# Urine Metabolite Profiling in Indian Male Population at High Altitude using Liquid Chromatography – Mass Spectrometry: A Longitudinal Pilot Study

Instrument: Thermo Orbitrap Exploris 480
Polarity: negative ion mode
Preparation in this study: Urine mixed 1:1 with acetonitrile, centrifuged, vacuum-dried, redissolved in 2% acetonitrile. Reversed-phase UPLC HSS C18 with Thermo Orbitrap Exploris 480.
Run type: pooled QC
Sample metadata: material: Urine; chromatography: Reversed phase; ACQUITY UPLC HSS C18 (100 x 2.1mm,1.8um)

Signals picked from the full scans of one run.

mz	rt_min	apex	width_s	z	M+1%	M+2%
467.2267	7.75	2.8e6	16	-	-	-
411.2371	7.75	2.4e6	19	1	28	-
380.1157	7.75	2.2e6	6	-	-	-
293.1054	7.75	1.7e6	6	-	-	-
253.1435	7.77	9.7e6	15	1	12	-
162.0224	7.77	8.1e6	6	-	-	-
367.1747	7.77	7.9e6	5	-	-	-
396.1834	7.77	6.0e6	5	-	-	-
327.1260	7.77	5.0e6	7	-	-	-
483.2217	7.77	3.1e6	20	1	32	-
323.1852	7.77	3.1e6	38	-	-	-
195.1383	7.77	2.5e6	5	-	-	-
211.0967	7.79	5.5e6	5	-	-	-
369.2267	7.79	5.1e6	26	1	29	-
1018.5374	7.79	3.2e6	6	-	-	-
979.5450	7.79	2.9e6	6	-	-	-
340.2115	7.79	2.7e6	6	-	-	-
351.2162	7.79	2.6e6	16	1	33	-
326.1962	7.79	2.3e6	5	-	-	-
226.3903	7.79	2.1e6	18	-	-	-
501.2328	7.79	2.1e6	12	-	-	-
167.1071	7.79	2.0e6	4	-	-	-
447.2502	7.79	1.8e6	4	-	-	-
183.1383	7.80	1.3e7	4	-	-	-
263.0584	7.80	1.2e7	7	1	12	7
224.0609	7.80	1.2e7	58	2	28	-
469.2247	7.80	7.6e6	13	1	30	-
611.3777	7.80	3.8e6	10	-	-	-
431.2631	7.80	1.9e6	22	-	-	-
259.1541	7.80	1.8e6	7	-	-	-
407.2786	7.82	1.2e7	4	-	-	-
459.2218	7.82	1.2e7	9	1	27	-
395.1697	7.82	1.1e7	9	1	21	-
359.1697	7.82	8.9e6	13	1	22	-
453.2840	7.82	8.9e6	4	-	-	-
457.1886	7.82	8.7e6	4	1	26	-
443.2551	7.82	8.4e6	4	-	-	-
493.2788	7.82	7.7e6	5	1	34	-
415.2144	7.82	5.0e6	8	1	27	-
380.1885	7.82	5.0e6	4	-	-	-
381.1904	7.82	3.1e6	21	-	-	-
327.2165	7.82	3.1e6	21	-	-	-
550.2434	7.82	2.8e6	7	1	32	-
193.0863	7.84	1.5e7	4	-	-	-
469.2422	7.84	5.9e6	15	-	-	-
313.1468	7.84	4.1e6	8	1	20	-
313.2009	7.84	3.3e6	18	-	-	-
501.2231	7.84	3.1e6	4	-	-	-
421.2580	7.84	2.0e6	26	-	-	-
311.1852	7.85	1.4e7	6	1	17	-
445.2425	7.85	1.4e7	14	1	21	-
241.1436	7.85	1.2e7	6	1	13	-
183.1019	7.85	6.6e6	5	-	-	-
300.1805	7.85	5.3e6	4	-	-	-
531.2794	7.85	3.3e6	10	1	26	-
385.1311	7.85	2.4e6	11	-	-	-
265.1433	7.85	2.2e6	17	-	-	-
339.2163	7.85	2.0e6	22	-	-	-
347.1697	7.87	5.7e6	5	-	-	-
309.1696	7.87	5.3e6	11	1	26	-
437.0530	7.87	4.2e6	6	1	24	-
197.1539	7.87	3.9e6	7	-	-	-
265.1070	7.87	3.6e6	6	-	-	-
335.1853	7.87	2.9e6	6	-	-	-
379.2110	7.87	2.4e6	18	-	-	-
353.2319	7.87	2.0e6	12	-	-	-
252.1595	7.89	1.5e7	4	1	15	-
495.2580	7.89	1.2e7	5	1	28	-
441.2112	7.89	1.2e7	4	-	-	-
453.2112	7.89	9.8e6	5	1	26	-
201.8012	7.89	6.5e6	20	-	-	-
448.3051	7.89	3.4e6	4	1	29	-
337.2009	7.89	3.1e6	7	-	-	-
457.2426	7.89	3.1e6	23	-	-	-
397.2579	7.89	3.0e6	15	-	-	-
325.1644	7.89	2.7e6	8	-	-	-
211.1331	7.89	2.7e6	5	-	-	-
168.9887	7.89	2.6e6	13	-	-	-
326.1419	7.89	2.4e6	11	-	-	-
491.2842	7.90	1.4e7	5	-	-	-
243.1592	7.90	1.2e7	6	-	-	-
209.1539	7.90	4.7e6	6	1	15	-
459.2582	7.90	2.6e6	25	1	25	-
393.2267	7.90	2.5e6	28	-	-	-
763.3700	7.90	1.8e6	4	-	-	-
271.1540	7.92	1.3e7	5	1	17	-
431.1825	7.92	9.3e6	6	1	18	30
471.2218	7.92	6.0e6	20	-	-	-
323.0219	7.92	5.9e6	6	-	-	-
809.4299	7.92	5.1e6	5	-	-	-
259.1904	7.92	4.3e6	4	-	-	-
755.4196	7.92	3.8e6	5	1	40	-
767.4195	7.92	3.4e6	5	1	38	-
743.4197	7.92	3.0e6	6	1	52	-
463.1932	7.92	2.4e6	5	-	-	-
453.1645	7.92	2.0e6	7	-	-	-
391.2111	7.92	1.9e6	14	-	-	-
485.2373	7.94	6.5e6	14	1	21	-
383.2060	7.94	4.8e6	16	-	-	-
267.1591	7.94	2.5e6	19	-	-	-
439.2683	7.94	2.4e6	19	-	-	-
391.2322	7.94	2.0e6	12	-	-	-
303.1439	7.94	1.8e6	6	-	-	-
279.1591	7.94	1.7e6	11	-	-	-
381.2267	7.95	2.0e6	26	-	-	-
293.1783	7.95	1.8e6	6	-	-	-
238.0765	7.97	5.1e6	59	-	-	-
285.2061	7.97	4.5e6	4	-	-	-
164.8355	7.97	3.9e6	18	-	-	-
611.3778	7.97	2.9e6	6	1	38	-
382.1315	7.97	2.3e6	6	-	-	-
473.2740	7.99	8.1e6	10	1	23	-
373.1853	7.99	7.9e6	7	1	19	-
385.1854	7.99	3.5e6	9	1	21	-
358.1680	7.99	2.9e6	9	-	-	-
281.1383	7.99	2.1e6	8	-	-	-
373.2216	8.01	1.3e7	20	-	-	-
112.9853	8.01	6.7e6	49	-	-	-
447.2582	8.01	4.8e6	12	-	-	-
748.3531	8.01	3.1e6	5	1	41	-
414.1495	8.01	3.0e6	4	-	-	-
346.1104	8.01	2.9e6	4	-	-	-
341.1414	8.01	2.2e6	14	-	-	-
539.0141	8.01	2.2e6	4	-	-	-
541.0108	8.01	2.0e6	4	-	-	-
774.3866	8.01	1.9e6	4	-	-	-
193.8148	8.02	4.1e6	24	-	-	-
313.1645	8.02	3.0e6	6	-	-	-
187.1333	8.02	1.8e6	3	-	-	-
236.1045	8.04	1.5e7	4	1	17	-
329.1513	8.04	1.2e7	4	-	-	-
221.1538	8.04	9.7e6	4	-	-	-
183.1384	8.04	4.3e6	4	-	-	-
331.1484	8.04	3.4e6	4	-	-	-
395.2422	8.04	2.5e6	39	-	-	-
220.1459	8.04	1.8e6	4	-	-	-
397.1852	8.06	1.5e7	10	1	24	4
112.9853	8.06	6.2e6	13	-	-	-
409.1852	8.06	5.9e6	7	1	29	-
465.2475	8.06	5.4e6	5	-	-	-
341.1955	8.06	4.9e6	4	-	-	-
362.2251	8.06	2.5e6	15	-	-	-
350.1959	8.06	2.5e6	6	-	-	-
471.2404	8.07	1.3e7	8	1	27	-
255.1592	8.07	8.3e6	19	1	15	-
739.3529	8.07	3.0e6	6	1	35	-
158.0817	8.07	1.7e6	142	-	-	-
374.2249	8.09	2.9e6	19	-	-	-
423.2735	8.09	2.3e6	16	1	30	-
326.1961	8.09	2.3e6	5	-	-	-
311.2217	8.09	2.3e6	4	-	-	-
493.2790	8.09	2.1e6	8	-	-	-
257.1749	8.11	1.3e7	6	1	12	-
223.1331	8.11	1.3e7	4	-	-	-
333.2060	8.11	1.1e7	4	1	18	-
385.2216	8.11	7.3e6	17	-	-	-
399.2008	8.11	5.8e6	5	1	24	-
433.1981	8.11	5.0e6	6	1	17	32
767.4017	8.11	4.8e6	5	1	48	-
327.1801	8.11	4.3e6	5	1	18	-
429.9607	8.11	3.3e6	4	-	-	-
427.9636	8.11	3.2e6	4	-	-	-
232.0583	8.11	2.8e6	54	-	-	-
151.0607	8.11	2.6e6	62	-	-	-
795.4507	8.11	2.4e6	6	-	-	-
133.0503	8.11	2.4e6	101	-	-	-
325.0813	8.11	2.2e6	4	-	-	-
151.0066	8.11	1.8e6	167	-	-	-
313.1104	8.12	1.2e7	6	1	16	5
591.3516	8.12	4.1e6	4	-	-	-
343.2112	8.12	3.4e6	5	-	-	-
441.2841	8.12	2.5e6	7	1	28	-
223.1695	8.12	1.8e6	6	-	-	-
273.1697	8.14	5.2e6	5	1	16	-
283.1905	8.14	2.5e6	5	-	-	-
417.2478	8.14	2.3e6	6	-	-	-
209.1175	8.14	1.9e6	4	-	-	-
247.1329	8.14	1.9e6	5	-	-	-
119.0347	8.16	1.1e7	86	-	-	-
269.1748	8.17	2.5e6	7	-	-	-
309.1697	8.17	2.3e6	7	-	-	-
503.2844	8.17	2.2e6	9	1	23	-
361.2217	8.19	1.5e7	16	-	-	-
380.1886	8.19	1.4e7	5	1	24	-
162.0224	8.19	1.2e7	5	-	-	-
210.0764	8.19	5.4e6	4	-	-	-
327.1624	8.19	2.5e6	10	1	21	-
416.1652	8.21	1.9e6	4	-	-	-
187.0969	8.22	7.1e6	25	-	-	-
193.8148	8.22	4.5e6	11	-	-	-
239.1279	8.22	3.2e6	4	-	-	-
399.2372	8.22	2.6e6	9	1	27	-
281.1748	8.22	2.3e6	15	-	-	-
425.2893	8.22	2.3e6	7	1	20	-
195.1383	8.22	2.1e6	4	-	-	-
164.8355	8.24	8.9e6	14	-	-	-
293.1785	8.24	2.2e6	28	1	26	-
119.0349	8.26	8.0e6	5	-	-	-
181.0711	8.26	2.0e6	198	-	-	-
384.1835	8.27	2.7e6	5	-	-	-
